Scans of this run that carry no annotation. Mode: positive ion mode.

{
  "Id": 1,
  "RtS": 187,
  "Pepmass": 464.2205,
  "Mz": [123.120,150.093,288.157,297.126,298.123,303.139,369.768,375.753,391.186,464.221],
  "intensity": [3.8,4.2,5.9,15.9,3.7,4.2,3.9,4.0,3.7,100.0]
}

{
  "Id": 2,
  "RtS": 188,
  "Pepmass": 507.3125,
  "Mz": [166.950,267.185,316.967,396.309,402.729,405.875,427.146,443.799,505.300,507.313],
  "intensity": [3.7,4.6,3.5,4.5,4.2,4.2,3.6,4.2,12.5,100.0]
}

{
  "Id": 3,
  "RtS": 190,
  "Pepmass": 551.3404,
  "Mz": [133.066,135.932,249.113,347.257,486.684,494.811,500.006,543.677,549.329,551.340],
  "intensity": [5.6,6.2,5.2,5.8,5.2,5.3,5.2,7.8,12.3,100.0]
}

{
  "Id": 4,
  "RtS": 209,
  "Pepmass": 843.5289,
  "Mz": [102.057,110.071,211.146,225.126,256.128,628.369,692.889,754.734,841.379,843.529],
  "intensity": [17.9,9.3,9.0,8.4,13.7,8.4,8.8,11.6,10.7,100.0]
}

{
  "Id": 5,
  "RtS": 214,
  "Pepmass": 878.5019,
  "Mz": [120.081,129.105,159.092,228.138,870.563,870.813,870.958,870.990,875.315,875.718],
  "intensity": [100.0,34.0,59.7,36.3,36.0,39.7,34.0,49.3,37.7,46.3]
}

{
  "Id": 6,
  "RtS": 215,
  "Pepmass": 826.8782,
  "Mz": [86.097,120.082,129.105,136.075,159.093,181.062,217.091,240.131,674.870,809.178],
  "intensity": [49.7,100.0,63.6,35.0,57.2,30.3,29.8,24.9,29.8,33.8]
}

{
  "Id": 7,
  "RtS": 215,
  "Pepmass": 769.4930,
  "Mz": [217.082,608.259,709.981,729.187,733.772,736.414,744.211,750.459,759.012,769.491],
  "intensity": [7.1,7.3,6.2,7.5,6.2,6.8,6.4,7.0,6.1,100.0]
}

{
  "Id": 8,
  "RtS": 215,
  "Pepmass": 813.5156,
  "Mz": [181.063,230.119,615.195,762.481,773.420,787.961,795.995,802.270,803.757,813.515],
  "intensity": [7.7,7.2,7.1,10.1,7.9,11.5,8.5,10.6,8.3,100.0]
}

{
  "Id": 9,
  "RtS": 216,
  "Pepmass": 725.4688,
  "Mz": [84.048,216.134,452.759,517.527,568.983,599.724,651.354,691.915,718.926,725.466],
  "intensity": [5.2,6.4,5.1,5.2,5.2,5.1,5.8,7.2,7.6,100.0]
}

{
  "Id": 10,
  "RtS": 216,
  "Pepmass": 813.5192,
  "Mz": [86.098,120.077,129.104,130.064,159.092,738.823,770.732,772.604,797.961,813.519],
  "intensity": [10.9,8.5,9.9,7.9,8.5,10.3,8.5,8.2,8.9,100.0]
}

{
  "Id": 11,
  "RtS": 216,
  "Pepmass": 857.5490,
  "Mz": [120.082,126.057,159.100,168.067,204.090,767.748,815.415,833.458,848.308,857.540],
  "intensity": [13.2,10.0,10.1,8.8,9.3,9.7,8.6,8.6,10.1,100.0]
}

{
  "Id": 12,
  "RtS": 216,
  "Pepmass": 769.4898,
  "Mz": [86.098,120.081,130.062,136.076,704.341,714.000,715.132,719.102,767.109,769.491],
  "intensity": [6.3,7.6,6.3,6.7,6.1,7.9,7.0,7.0,7.1,100.0]
}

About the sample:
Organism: Homo sapiens
Acquired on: maXis
Preparation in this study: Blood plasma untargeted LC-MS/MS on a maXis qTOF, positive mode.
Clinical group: before antibiotics
Time: 030 min after dosing
Material: blood plasma
Method: LC-MS/MS positive mode maXis
Treatment: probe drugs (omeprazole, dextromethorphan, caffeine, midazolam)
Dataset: INN - Drug Metabolism Blood
